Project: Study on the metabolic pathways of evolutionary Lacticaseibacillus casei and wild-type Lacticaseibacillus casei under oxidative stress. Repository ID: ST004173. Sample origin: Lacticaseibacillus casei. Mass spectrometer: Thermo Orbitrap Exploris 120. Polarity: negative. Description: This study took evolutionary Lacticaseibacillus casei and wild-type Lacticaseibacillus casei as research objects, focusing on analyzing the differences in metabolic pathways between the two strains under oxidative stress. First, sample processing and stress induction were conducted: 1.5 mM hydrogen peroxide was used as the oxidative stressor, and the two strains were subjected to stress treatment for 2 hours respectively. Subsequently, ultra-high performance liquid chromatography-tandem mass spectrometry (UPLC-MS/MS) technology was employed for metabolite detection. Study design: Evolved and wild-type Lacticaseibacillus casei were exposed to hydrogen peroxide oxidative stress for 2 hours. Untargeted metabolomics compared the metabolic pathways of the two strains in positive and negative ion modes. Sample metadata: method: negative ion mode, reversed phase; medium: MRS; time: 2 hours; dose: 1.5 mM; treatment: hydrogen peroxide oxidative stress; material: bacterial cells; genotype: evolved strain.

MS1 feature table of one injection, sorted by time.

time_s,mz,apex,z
31,504.8797,5.4e5,1
31,630.8773,5.2e5,1
31,378.9075,5.2e5,-
31,520.8923,5.1e5,1
31,474.9230,4.9e5,1
31,473.9260,4.7e5,-
31,408.8644,4.6e5,-
31,776.8121,4.3e5,1
31,433.8697,3.0e6,-
31,417.8921,2.9e6,-
31,130.9836,2.5e6,1
31,548.8514,2.0e6,1
31,305.9086,1.9e6,-
31,434.8697,1.9e6,-
31,278.9075,1.6e6,1
31,547.8502,1.3e6,-
31,618.8599,1.1e6,1
31,276.9533,8.6e5,-
31,292.9293,7.5e5,1
31,531.8728,6.2e5,-
31,488.9020,5.3e5,1
31,634.8361,5.1e5,1
31,423.8409,4.2e5,-
32,319.8894,3.5e6,-
32,146.9612,2.1e6,-
32,293.8832,1.8e6,1
32,312.9031,8.4e5,-
32,563.8278,7.8e5,1
32,449.8468,7.7e5,-
32,178.9490,6.9e5,-
32,334.8649,6.1e5,-
32,314.8999,5.5e5,1
32,145.9417,2.9e6,-
32,503.0169,2.6e6,1
32,487.0396,1.7e6,1
32,616.9972,1.1e6,1
32,632.9750,9.2e5,-
32,601.0199,5.1e5,-
32,647.9503,5.0e5,-
32,101.9519,4.8e5,-
32,275.0562,3.0e6,-
32,389.0365,2.9e6,1
32,290.0315,2.0e6,-
32,518.9942,1.6e6,-
32,375.1258,1.5e6,1
32,405.0141,1.1e6,-
32,404.0122,1.0e6,-
32,245.0630,9.4e5,-
32,275.0730,6.3e5,-
32,316.1002,6.2e5,-
32,291.0511,6.1e5,-
32,179.9028,5.3e5,-
32,419.9899,4.9e5,-
32,347.1572,4.4e5,-
32,489.1061,4.3e5,-
32,356.9239,2.2e6,-
32,202.1198,2.0e6,1
32,340.9463,1.5e6,-
32,303.0624,1.4e6,-
32,230.1259,1.3e6,-
32,216.1354,1.2e6,-
32,178.9778,1.2e6,-
32,206.9727,1.2e6,-
32,161.0932,1.2e6,-
32,457.0241,1.2e6,-
32,246.1461,9.9e5,-
32,232.1304,9.5e5,-
32,222.0373,8.4e5,-
32,274.1410,7.8e5,-
32,470.9041,6.6e5,-
32,299.0228,6.4e5,-
32,323.1461,6.4e5,-
32,378.1881,5.5e5,-
32,333.1415,5.4e5,-
32,486.8815,4.7e5,-
32,284.0201,4.6e5,-
32,331.1625,4.5e5,-
33,327.0662,3.5e6,1
33,287.0848,2.4e6,-
33,395.0534,2.1e6,-
33,355.0721,2.0e6,-
33,211.0837,1.6e6,-
33,257.9190,1.4e6,-
33,343.0431,1.4e6,-
33,411.0304,1.3e6,-
33,293.1356,1.2e6,-
33,225.0994,1.2e6,-
33,371.0493,9.1e5,-
33,239.1150,7.8e5,-
33,217.1194,4.6e5,-
33,378.9164,3.0e6,1
33,310.9308,2.6e6,-
33,463.0416,1.6e6,-
33,423.0597,1.3e6,-
33,479.0171,1.2e6,-
33,393.8938,1.1e6,-
33,325.9064,1.1e6,-
33,547.0046,9.5e5,-
33,531.0292,9.3e5,-
33,264.1465,8.9e5,-
33,102.9568,8.4e5,-
33,439.0357,7.8e5,-
33,361.1227,7.7e5,-
33,270.1071,7.4e5,-
33,507.0234,6.5e5,-
33,297.0680,6.4e5,-
33,284.1227,6.1e5,-
33,279.0711,4.7e5,-
33,443.1263,1.7e6,1
33,229.0806,1.6e6,-
33,281.0731,1.6e6,-
33,446.9040,1.5e6,-
33,430.9283,1.4e6,-
33,514.8914,1.1e6,-
33,582.8782,1.0e6,-
33,511.1138,1.0e6,-
33,394.8911,8.8e5,-
33,369.1979,8.1e5,-
33,462.8788,8.0e5,-
33,498.9156,7.8e5,-
33,650.8658,7.6e5,-
33,598.8526,6.9e5,-
33,505.1728,6.3e5,-
33,666.8407,5.8e5,-
33,350.1556,4.8e5,-
33,418.1431,4.6e5,-
33,477.1667,4.3e5,-
33,681.1289,4.2e5,-
34,417.0477,2.1e6,1
34,530.8661,9.2e5,-
34,437.1852,5.9e5,-
34,579.1007,5.7e5,-
34,312.0191,5.7e5,-
34,365.0554,5.6e5,-
34,122.0247,4.8e5,-
34,238.9318,4.4e5,-
34,213.0856,3.6e6,1
34,513.0415,3.2e6,1
34,349.0603,2.4e6,-
34,636.9837,2.2e6,-
34,568.9964,2.1e6,-
34,365.0341,1.4e6,-
34,649.0165,1.2e6,-
34,459.1001,9.4e5,-
34,426.0117,8.4e5,-
34,717.0035,8.0e5,-
34,724.8721,7.8e5,-
34,595.0739,7.1e5,-
34,663.0614,4.9e5,-
34,589.1341,4.7e5,-
34,697.1029,4.5e5,-
34,588.8975,3.6e6,1
34,664.9902,3.2e6,1
34,581.0293,2.2e6,-
34,501.0093,2.2e6,1
34,433.0218,1.9e6,-
34,652.9570,1.7e6,-
34,704.9713,1.7e6,-
34,788.9317,1.6e6,-
34,584.9699,1.5e6,-
34,290.0372,1.4e6,-
34,772.9585,1.3e6,-
34,856.9197,1.0e6,-
34,527.0873,9.3e5,-
34,441.9859,7.0e5,-
34,840.9450,6.8e5,-
34,391.1124,6.8e5,-
34,577.9609,6.6e5,-
34,145.0983,6.1e5,-
34,924.9075,5.3e5,-
34,327.9928,5.1e5,-
34,908.9318,4.8e5,-
34,199.0700,4.6e5,-
34,740.8464,2.8e6,1
34,732.9779,2.1e6,-
34,656.8851,1.6e6,-
34,720.9445,1.6e6,1
34,892.7947,1.3e6,-
34,804.9044,1.2e6,-
34,516.9831,1.2e6,-
34,736.9177,1.2e6,-
34,884.9269,1.1e6,-
34,808.8333,9.8e5,-
34,872.8931,9.4e5,-
34,509.9729,8.0e5,-
34,668.9303,7.8e5,-
34,373.9984,7.5e5,-
34,888.8637,7.1e5,-
34,493.9990,6.5e5,-
34,645.9480,6.3e5,-
34,940.8811,6.1e5,-
34,952.9149,6.0e5,-
34,448.9958,6.0e5,-
34,600.9441,5.9e5,-
34,593.9342,5.5e5,-
34,525.9471,4.8e5,-
34,876.8211,4.3e5,-
35,720.7808,3.5e6,-
35,544.9894,3.4e6,1
35,788.7680,3.4e6,1
35,840.7815,3.3e6,1
35,680.9641,3.2e6,1
35,652.7933,3.0e6,-
35,824.8075,2.6e6,-
35,856.7555,2.5e6,1
35,748.9516,2.3e6,1
35,696.9379,2.0e6,-
35,764.9255,1.8e6,-
35,908.7695,1.7e6,1
35,358.0243,1.6e6,-
35,804.7422,1.5e6,-
35,924.7422,1.3e6,-
35,800.9645,1.2e6,-
35,872.7298,1.2e6,-
35,730.8129,1.2e6,-
35,654.7925,1.1e6,-
35,900.9010,9.3e5,-
35,752.8888,8.9e5,-
35,696.8193,8.9e5,-
35,820.8764,8.7e5,-
35,976.7567,8.3e5,-
35,832.7954,7.5e5,-
35,798.8012,6.8e5,-
35,968.8880,6.8e5,-
35,395.9801,6.6e5,-
35,992.7314,6.5e5,-
35,790.8144,6.4e5,-
35,729.9097,6.4e5,-
35,244.0316,6.4e5,-
35,868.9529,6.1e5,-
35,698.9378,5.9e5,-
35,794.8662,5.7e5,-
35,746.7878,5.3e5,-
35,904.8371,5.3e5,-
35,748.8331,5.2e5,-
35,826.8087,5.0e5,-
35,810.8369,4.9e5,-
35,680.8461,4.6e5,-
35,814.8574,4.2e5,-
35,477.0020,3.3e6,-
35,196.9469,3.0e6,-
35,364.8695,2.5e6,-
35,584.8058,2.4e6,-
35,516.8185,1.8e6,-
35,628.9503,1.7e6,-
35,816.9391,1.7e6,1
35,832.9138,1.2e6,-
35,736.7550,1.1e6,-
35,780.8998,9.4e5,-
35,722.7801,8.9e5,-
35,940.7154,8.8e5,-
35,764.8076,8.8e5,-
35,848.8886,7.5e5,-
35,586.8047,7.4e5,-
35,916.8774,6.8e5,-
35,822.7625,6.0e5,-
35,960.7837,5.7e5,-
35,479.0002,5.2e5,-
35,866.7893,5.1e5,-
35,806.7410,4.8e5,-
35,518.8169,4.7e5,-
35,768.8608,4.5e5,-
35,738.7531,4.3e5,-
35,131.0826,3.4e6,-
35,542.8500,2.6e6,-
35,409.0144,2.1e6,-
35,626.8114,2.0e6,-
35,560.9634,1.3e6,-
35,341.0270,9.6e5,-
35,282.9061,9.0e5,-
35,492.9761,7.9e5,-
35,448.8308,6.9e5,-
35,712.9118,6.5e5,-
35,366.8676,6.4e5,-
35,238.0236,6.1e5,-
35,157.0118,6.1e5,-
35,644.9249,5.6e5,-
35,296.8826,5.4e5,-
35,259.0638,5.3e5,-
35,471.1321,5.1e5,-
35,600.7817,5.1e5,-
35,347.2160,4.6e5,-
35,558.8241,3.2e6,-
35,390.9011,2.7e6,-
35,574.7981,2.6e6,-
35,506.8106,2.6e6,-
35,335.1572,2.0e6,-
35,438.8229,2.0e6,-
35,642.7856,1.8e6,-
35,458.8886,1.6e6,-
35,370.8354,1.5e6,-
35,300.9319,1.2e6,-
35,534.9813,1.1e6,-
35,466.9938,9.5e5,-
35,618.9428,9.5e5,-
35,658.7589,9.3e5,-
35,602.9683,9.1e5,-
35,590.7716,8.5e5,-
35,526.8757,8.5e5,-
35,403.1452,8.2e5,-
35,451.0201,7.8e5,-
35,375.9848,7.8e5,-
35,550.9556,7.4e5,-
35,680.7415,6.4e5,-
35,424.8466,6.2e5,-
35,482.9673,4.8e5,-
36,286.8743,3.4e6,-
36,361.0504,2.7e6,-
36,390.8593,2.4e6,-
36,377.0245,2.1e6,-
36,445.0121,1.6e6,-
36,309.0373,1.5e6,-
36,187.9967,1.5e6,-
36,458.8467,1.5e6,-
36,474.8207,1.5e6,-
36,406.8331,1.4e6,-
36,429.0379,1.4e6,-
36,307.9977,1.4e6,-
36,240.0102,1.3e6,-
36,564.7899,1.1e6,-
36,186.9390,1.0e6,-
36,214.9339,9.2e5,-
36,460.9856,8.5e5,-
36,407.9327,8.2e5,-
36,267.0211,8.1e5,-
36,272.8980,7.9e5,-
36,335.0088,7.8e5,-
36,496.9840,7.7e5,-
36,340.1248,6.5e5,-
36,436.8662,5.2e5,-
36,368.8771,3.0e6,-
36,101.0244,2.4e6,-
36,352.9031,2.2e6,-
36,178.0721,1.9e6,-
36,221.9996,1.8e6,-
36,374.8852,1.6e6,-
36,291.9818,1.4e6,-
36,258.0702,9.4e5,-
36,418.9717,7.0e5,-
36,274.0211,6.6e5,-
36,391.0401,3.6e6,-
36,271.0813,3.2e6,-
36,251.0051,3.2e6,-
36,74.0247,2.7e6,-
36,161.0568,2.0e6,-
36,404.8746,1.6e6,-
36,202.0123,1.3e6,-
36,266.9055,1.3e6,-
36,145.0618,1.3e6,-
36,188.0676,1.1e6,-
36,266.9791,1.0e6,-
36,214.8918,8.8e5,-
36,433.1342,8.4e5,-
37,570.7969,3.4e6,-
37,489.0170,3.4e6,-
37,250.0931,3.1e6,-
37,472.8203,2.9e6,-
37,229.0231,2.9e6,-
37,369.0581,2.8e6,-
37,516.9508,2.7e6,-
37,205.0830,2.7e6,-
37,586.9941,2.4e6,-
37,668.7741,2.2e6,-
37,154.9282,2.2e6,-
37,202.0833,2.1e6,-
37,236.0776,1.5e6,-
37,115.0037,1.4e6,-
37,319.1260,1.4e6,-
37,232.0939,1.1e6,-
37,296.8946,1.1e6,-
37,711.2199,8.7e5,-
37,114.0196,7.7e5,-
37,630.8181,3.3e6,-
37,363.9813,3.0e6,-
37,219.0623,2.9e6,-
37,565.0117,2.4e6,-
37,386.1303,2.3e6,-
37,162.0408,1.6e6,-
37,124.0073,1.6e6,-
37,164.0386,1.5e6,-
37,558.0613,1.3e6,-
37,494.9685,1.2e6,-
37,242.0799,1.2e6,-
37,264.1089,1.1e6,-
37,669.9846,1.1e6,-
37,239.0343,1.0e6,-
37,531.1102,7.0e5,-
37,550.0262,3.5e6,-
37,391.0759,3.0e6,-
37,272.0650,2.9e6,-
37,246.0731,2.5e6,-
37,102.0560,2.3e6,-
37,292.0722,2.2e6,-
37,171.0064,2.1e6,-
37,176.0565,1.6e6,-
37,287.0285,1.5e6,-
37,72.9931,1.3e6,-
37,175.0724,1.3e6,-
37,488.1625,7.5e5,-
37,128.0353,3.1e6,-
